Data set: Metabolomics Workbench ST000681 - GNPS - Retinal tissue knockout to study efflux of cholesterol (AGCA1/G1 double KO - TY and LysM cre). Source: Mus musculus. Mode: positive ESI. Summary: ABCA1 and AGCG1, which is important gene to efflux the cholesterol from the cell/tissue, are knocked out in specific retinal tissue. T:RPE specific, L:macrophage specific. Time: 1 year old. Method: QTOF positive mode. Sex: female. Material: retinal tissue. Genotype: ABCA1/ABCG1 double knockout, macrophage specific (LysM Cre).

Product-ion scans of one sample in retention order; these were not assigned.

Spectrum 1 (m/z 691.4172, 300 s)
S (> 50 %): [413.267]
M (15–50 %): [301.142 / 636.429 / 691.410]
W (≤ 15 %): [354.373 / 384.335 / 393.295 / 429.247 / 468.390 / 522.418 / 539.454 / 563.230 / 619.297 / 636.320]

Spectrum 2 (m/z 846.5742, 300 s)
S (> 50 %): [413.266]
M (15–50 %): [301.141 / 691.409 / 846.573]
W (≤ 15 %): [59.063 / 354.372 / 414.269 / 619.299 / 636.341 / 636.419 / 636.463 / 691.533]

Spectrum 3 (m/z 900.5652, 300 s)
S (> 50 %): [413.267 / 623.502 / 846.573]
M (15–50 %): [301.140 / 691.418]
W (≤ 15 %): [354.373 / 414.275 / 455.319 / 456.306 / 456.332 / 563.227 / 619.302 / 636.337 / 636.441 / 691.379 / 691.500 / 691.547 / 697.520 / 759.408 / 883.511 / 883.539 / 900.566]

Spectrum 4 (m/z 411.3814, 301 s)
S (> 50 %): [149.024 / 338.343]
M (15–50 %): [235.166 / 338.223]
W (≤ 15 %): [59.062 / 88.115 / 115.073 / 123.122 / 133.139 / 153.121 / 167.050 / 179.107 / 191.077 / 193.098 / 195.115 / 209.091 / 255.150 / 303.309 / 321.317 / 338.208 / 338.244 / 338.373 / 411.384]

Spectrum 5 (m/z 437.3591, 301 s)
S (> 50 %): [149.024 / 338.341]
M (15–50 %): [235.166 / 338.220 / 377.118 / 411.295]
W (≤ 15 %): [59.065 / 88.116 / 150.033 / 153.088 / 163.147 / 193.102 / 280.159 / 297.055 / 303.302 / 321.176 / 321.195 / 321.321 / 335.191 / 338.290 / 395.129 / 395.141 / 405.367 / 411.228 / 411.255 / 411.327 / 411.357 / 419.387]

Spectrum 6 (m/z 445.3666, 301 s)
S (> 50 %): [149.023 / 338.343 / 437.186 / 445.368]
M (15–50 %): [59.063 / 139.078 / 235.165 / 297.073 / 338.220 / 338.255 / 377.132 / 395.133 / 411.296 / 437.315 / 437.356 / 437.378]
W (≤ 15 %): [137.130 / 150.024 / 235.179 / 321.315 / 333.279 / 338.209 / 377.119 / 394.299 / 411.269 / 411.360 / 437.291 / 437.454]

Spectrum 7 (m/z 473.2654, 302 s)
S (> 50 %): [59.064 / 149.024 / 338.337 / 437.200 / 437.363 / 445.371 / 473.268]
M (15–50 %): [139.074 / 235.173 / 253.071 / 297.073 / 307.304 / 321.311 / 338.217 / 377.121 / 395.143 / 411.330 / 417.150 / 437.187 / 437.389 / 445.243 / 445.308]
W (≤ 15 %): [271.092 / 385.354 / 411.289 / 419.377 / 437.256 / 445.331]

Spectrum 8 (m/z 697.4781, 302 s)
S (> 50 %): [338.339 / 514.463 / 638.451]
M (15–50 %): [235.169 / 338.240 / 417.154 / 437.192 / 437.352 / 437.374 / 473.263 / 639.423 / 639.480 / 656.476 / 656.530 / 656.556]
W (≤ 15 %): [59.062 / 419.368 / 445.262 / 445.304 / 445.369 / 467.378 / 473.220 / 473.296 / 473.361 / 473.394 / 473.440 / 656.501 / 656.626]

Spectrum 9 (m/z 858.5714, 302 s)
S (> 50 %): [858.567]
M (15–50 %): [673.519]
W (≤ 15 %): [59.063 / 179.107 / 219.174 / 364.190 / 470.228 / 526.291 / 576.272 / 623.502 / 632.332 / 638.455 / 688.392 / 697.526 / 744.458 / 800.521 / 808.517 / 817.546]

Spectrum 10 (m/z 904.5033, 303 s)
S (> 50 %): [858.570 / 904.508]
M (15–50 %): [673.520]
W (≤ 15 %): [207.998 / 719.501 / 817.540 / 858.493]

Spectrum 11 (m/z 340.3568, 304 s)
S (> 50 %): [340.358]
M (15–50 %): [149.024]
W (≤ 15 %): [55.056 / 131.072 / 205.091 / 219.059 / 254.153 / 279.095 / 279.161 / 309.192 / 309.228 / 323.207 / 337.113 / 337.210 / 337.243]

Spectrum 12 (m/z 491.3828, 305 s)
S (> 50 %): [59.063 / 413.268 / 455.310 / 478.389]
M (15–50 %): [340.359 / 433.331 / 491.384]
W (≤ 15 %): [149.023 / 289.176 / 301.136 / 301.156 / 336.174 / 357.302 / 362.096 / 366.256 / 366.379 / 413.314 / 414.267 / 417.137 / 433.257 / 474.307 / 476.893 / 478.247 / 478.356 / 478.475]

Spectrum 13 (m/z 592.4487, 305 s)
S (> 50 %): [592.450]
M (15–50 %): [413.265]
W (≤ 15 %): [284.297 / 289.184 / 301.138 / 340.347 / 340.361 / 357.305 / 362.188 / 366.269 / 414.260 / 414.281 / 418.163 / 418.297 / 433.237 / 433.337 / 433.386 / 455.312 / 474.325 / 478.384 / 491.250 / 491.286 / 491.316 / 491.387 / 491.430 / 534.344 / 534.368 / 590.558]

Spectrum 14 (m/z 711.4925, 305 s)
S (> 50 %): [184.074 / 592.450 / 675.542]
W (≤ 15 %): [59.063 / 413.263 / 433.332 / 455.312 / 478.386 / 491.382 / 675.422 / 675.465]

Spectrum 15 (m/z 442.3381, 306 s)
S (> 50 %): [368.268 / 385.333 / 409.284 / 425.319 / 442.332]
M (15–50 %): [59.051 / 117.092 / 143.146 / 175.136 / 175.142 / 385.249 / 393.375 / 407.272 / 409.368 / 409.400 / 409.420 / 425.302 / 425.423 / 426.271 / 426.296 / 426.314 / 426.337 / 426.374]
W (≤ 15 %): [123.120 / 155.031 / 171.114 / 231.166 / 385.290]

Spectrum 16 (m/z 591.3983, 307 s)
S (> 50 %): [458.421]
M (15–50 %): [325.310]
W (≤ 15 %): [156.139 / 174.148]

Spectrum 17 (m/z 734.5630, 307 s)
S (> 50 %): [458.419]
M (15–50 %): [184.074 / 734.564]
W (≤ 15 %): [174.151 / 325.311 / 385.291 / 456.322 / 501.356 / 519.362 / 533.331 / 549.490 / 581.088 / 591.115 / 591.417 / 651.385 / 651.420 / 651.510 / 653.417 / 653.456 / 653.488 / 670.471 / 670.494 / 670.541]

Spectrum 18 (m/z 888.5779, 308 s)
S (> 50 %): [802.536 / 838.497 / 888.584]
M (15–50 %): [339.289 / 385.276 / 458.418 / 734.561]
W (≤ 15 %): [59.063 / 184.073 / 325.310 / 389.305 / 501.360 / 533.342 / 549.485 / 591.109 / 611.505 / 651.396 / 653.458 / 653.485 / 653.521 / 670.456 / 670.495 / 670.522 / 734.473 / 803.523 / 821.514 / 838.664 / 871.555]

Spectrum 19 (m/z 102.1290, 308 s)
S (> 50 %): [60.047 / 102.129]
M (15–50 %): [60.084]

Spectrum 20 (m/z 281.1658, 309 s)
S (> 50 %): [149.023 / 150.027 / 151.029]
W (≤ 15 %): [121.028 / 122.031 / 123.035 / 205.084 / 206.090 / 207.090 / 281.164]

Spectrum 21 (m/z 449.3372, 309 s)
S (> 50 %): [59.063]
M (15–50 %): [149.023 / 391.282 / 449.340]
W (≤ 15 %): [167.033 / 279.159 / 440.290]

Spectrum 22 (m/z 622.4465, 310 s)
S (> 50 %): [301.140 / 449.337]
M (15–50 %): [391.284]
W (≤ 15 %): [119.086 / 149.024 / 167.029 / 223.051 / 279.158 / 280.120 / 335.181 / 440.280 / 440.311 / 449.437 / 454.135 / 509.184 / 509.205 / 510.178 / 566.254 / 579.292 / 579.348 / 579.431 / 579.476 / 579.537 / 605.412 / 622.451]

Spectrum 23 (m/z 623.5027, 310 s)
S (> 50 %): [301.141 / 623.499]
M (15–50 %): [391.285 / 449.340]
W (≤ 15 %): [59.065 / 149.021 / 223.052 / 272.209 / 279.124 / 279.157 / 335.200 / 440.280 / 440.324 / 449.405 / 453.126 / 454.129 / 509.181 / 510.191 / 511.199 / 566.227 / 566.261 / 579.291 / 579.342 / 579.387 / 579.456 / 579.492 / 579.535 / 605.415]

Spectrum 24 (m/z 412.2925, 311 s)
S (> 50 %): [367.268 / 384.335]
M (15–50 %): [156.138 / 174.149 / 175.135 / 297.281 / 384.301 / 395.266 / 395.377 / 395.400 / 412.295]
W (≤ 15 %): [57.075 / 59.052 / 59.063 / 87.043 / 135.112 / 151.151 / 233.174 / 261.168 / 291.224 / 302.141 / 366.346 / 367.300 / 367.352 / 367.381 / 377.370 / 384.217 / 395.294]

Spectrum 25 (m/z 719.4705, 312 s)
S (> 50 %): [412.378 / 700.487]
M (15–50 %): [219.175 / 702.446 / 719.479]
W (≤ 15 %): [146.982 / 184.073 / 297.281 / 367.262 / 384.336 / 395.263 / 395.387 / 412.294 / 441.305 / 495.437 / 517.428 / 641.413 / 665.503 / 700.411 / 700.575 / 700.640 / 701.544]

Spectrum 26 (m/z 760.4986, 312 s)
S (> 50 %): [723.541]
M (15–50 %): [540.472 / 664.468]
W (≤ 15 %): [184.072 / 575.504 / 619.473 / 702.564 / 760.504]

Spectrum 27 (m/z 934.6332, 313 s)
S (> 50 %): [723.536 / 934.639]
M (15–50 %): [664.469 / 702.565 / 760.499 / 760.585]
W (≤ 15 %): [184.074 / 415.179 / 471.238 / 527.303 / 540.475 / 575.498 / 581.237 / 619.473 / 637.295 / 675.350 / 693.363 / 731.418 / 749.429 / 805.478 / 876.562]

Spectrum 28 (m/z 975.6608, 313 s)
S (> 50 %): [934.637 / 975.665]
M (15–50 %): [723.543 / 749.427 / 760.582]
W (≤ 15 %): [59.063 / 415.178 / 471.239 / 527.297 / 540.477 / 575.499 / 581.238 / 619.468 / 637.302 / 664.470 / 675.346 / 693.361 / 702.559 / 731.420 / 760.499 / 787.484 / 805.482 / 876.536 / 876.567]

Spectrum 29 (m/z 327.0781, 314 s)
S (> 50 %): [327.076]
M (15–50 %): [152.068 / 174.990]
W (≤ 15 %): [59.062 / 98.982 / 98.990 / 168.053 / 233.036 / 310.236]

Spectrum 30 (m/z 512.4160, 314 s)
S (> 50 %): [327.075]
M (15–50 %): [133.086 / 152.060 / 152.071 / 174.993 / 233.039 / 251.003 / 310.239 / 327.193 / 327.204 / 459.458 / 495.404 / 495.414]
W (≤ 15 %): [59.062 / 60.068 / 87.047 / 101.063 / 123.077 / 149.091 / 175.010 / 175.132 / 210.150 / 215.021 / 231.124 / 327.015 / 327.174 / 495.427 / 512.421]

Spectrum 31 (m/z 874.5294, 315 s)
S (> 50 %): [858.573]
M (15–50 %): [862.565]
W (≤ 15 %): [602.506 / 673.523 / 691.471 / 822.501]

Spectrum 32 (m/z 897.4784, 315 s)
S (> 50 %): [858.572 / 874.545 / 897.476]
M (15–50 %): [862.573]
W (≤ 15 %): [602.512 / 673.514 / 691.460 / 691.485 / 815.447 / 815.482 / 822.511]

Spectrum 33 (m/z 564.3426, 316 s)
S (> 50 %): [159.081 / 523.257 / 564.339]
M (15–50 %): [219.173 / 346.175]
W (≤ 15 %): [131.053 / 131.085 / 141.070 / 144.057 / 145.065 / 159.021 / 215.084 / 253.123 / 260.164 / 413.328 / 523.420 / 523.440 / 529.372 / 547.404]

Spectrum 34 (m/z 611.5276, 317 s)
S (> 50 %): [599.503]
M (15–50 %): [523.258]
W (≤ 15 %): [219.173 / 260.165 / 313.273 / 346.175 / 564.342 / 599.375]

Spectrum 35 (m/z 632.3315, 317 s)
S (> 50 %): [599.501]
M (15–50 %): [523.264 / 564.346]
W (≤ 15 %): [163.113 / 219.182 / 297.087 / 299.061 / 313.275 / 355.075 / 599.365 / 611.385 / 611.550 / 612.346 / 632.339]

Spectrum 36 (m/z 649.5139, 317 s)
S (> 50 %): [599.502]
M (15–50 %): [564.342 / 649.523]
W (≤ 15 %): [163.111 / 179.106 / 219.173 / 299.061 / 313.275 / 346.169 / 355.074 / 523.259 / 523.284 / 529.394 / 599.361 / 599.408 / 599.558 / 611.339 / 611.559 / 612.147 / 612.307 / 632.333 / 632.466 / 632.494]

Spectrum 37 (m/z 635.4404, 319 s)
S (> 50 %): [443.316 / 594.440 / 635.448]
M (15–50 %): [59.063 / 177.090 / 249.225 / 309.245 / 577.388]
W (≤ 15 %): [119.083 / 119.090 / 133.070 / 135.081 / 147.111 / 211.107 / 247.203 / 291.234 / 293.243 / 293.250 / 353.291 / 383.288 / 427.329 / 441.319 / 476.243 / 577.421 / 594.366 / 594.398 / 594.541 / 594.572]

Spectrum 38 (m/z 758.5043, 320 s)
S (> 50 %): [711.494 / 740.547]
M (15–50 %): [758.500]
W (≤ 15 %): [704.520]

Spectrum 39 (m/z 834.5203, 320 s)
S (> 50 %): [649.517 / 828.553 / 834.524]
M (15–50 %): [184.074 / 778.536]
W (≤ 15 %): [599.502 / 693.484 / 784.516]

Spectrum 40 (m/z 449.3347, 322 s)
S (> 50 %): [59.064 / 149.024]
M (15–50 %): [391.290 / 447.348 / 449.339]
W (≤ 15 %): [167.035 / 279.161 / 289.175 / 301.150 / 307.190]

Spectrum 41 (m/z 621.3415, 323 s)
S (> 50 %): [621.343]
W (≤ 15 %): [59.064 / 149.024 / 161.099 / 167.032 / 223.050 / 225.061 / 225.071 / 229.098 / 239.084 / 271.208 / 279.111 / 279.157 / 301.139 / 307.191 / 335.172 / 337.196 / 391.282 / 415.178 / 417.219 / 447.350 / 449.340 / 449.409 / 453.119 / 478.391 / 509.182 / 565.246 / 619.359]

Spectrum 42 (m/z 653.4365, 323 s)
S (> 50 %): [621.344]
M (15–50 %): [119.087 / 653.438]
W (≤ 15 %): [223.054 / 391.285 / 415.177 / 447.348 / 449.335 / 478.387 / 509.183 / 565.248 / 621.422]

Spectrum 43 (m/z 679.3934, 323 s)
S (> 50 %): [621.342 / 653.440]
M (15–50 %): [59.063]
W (≤ 15 %): [391.286 / 415.182 / 447.349 / 449.343 / 453.130 / 478.392 / 509.189 / 565.241 / 565.264 / 621.417 / 621.438]

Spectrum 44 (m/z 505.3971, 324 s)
S (> 50 %): [59.064]
W (≤ 15 %): [470.362 / 487.461]

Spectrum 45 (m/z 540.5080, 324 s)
S (> 50 %): [59.063 / 540.511]
M (15–50 %): [505.406 / 505.439 / 534.460]
W (≤ 15 %): [165.091 / 191.102 / 207.102 / 235.095 / 253.110 / 261.125 / 271.118 / 464.470 / 470.367 / 487.438 / 505.314 / 505.379 / 505.472 / 517.431 / 523.390 / 523.413 / 523.436 / 523.481 / 534.270 / 534.329 / 534.361 / 534.397 / 534.436]

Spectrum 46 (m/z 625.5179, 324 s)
S (> 50 %): [540.511 / 625.517]
M (15–50 %): [505.408 / 505.441 / 540.438]
W (≤ 15 %): [59.063 / 133.089 / 149.100 / 191.105 / 203.175 / 235.092 / 253.117 / 261.116 / 264.270 / 271.117 / 339.280 / 339.298 / 505.325 / 505.505 / 523.385 / 523.423 / 534.381 / 534.414 / 534.442 / 534.458 / 534.485 / 540.343 / 540.463]

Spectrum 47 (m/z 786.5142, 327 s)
S (> 50 %): [645.487 / 786.509]
M (15–50 %): [601.516 / 730.538]
W (≤ 15 %): [184.073 / 385.272 / 429.372 / 599.500 / 771.512]

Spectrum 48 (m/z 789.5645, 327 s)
S (> 50 %): [600.506 / 645.488 / 786.509]
M (15–50 %): [601.517 / 730.535]
W (≤ 15 %): [313.273 / 314.277 / 385.273 / 599.502 / 648.495 / 772.517]

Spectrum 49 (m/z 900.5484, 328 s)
S (> 50 %): [900.547]
M (15–50 %): [717.483 / 841.475]
W (≤ 15 %): [649.508 / 675.536 / 695.500 / 804.554 / 838.556 / 860.542 / 897.671]

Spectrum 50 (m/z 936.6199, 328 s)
S (> 50 %): [878.565]
M (15–50 %): [936.620]
W (≤ 15 %): [184.074 / 717.485 / 841.479 / 900.550 / 932.539]

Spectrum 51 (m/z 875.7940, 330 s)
S (> 50 %): [854.566]
M (15–50 %): [805.555]
W (≤ 15 %): [184.074]
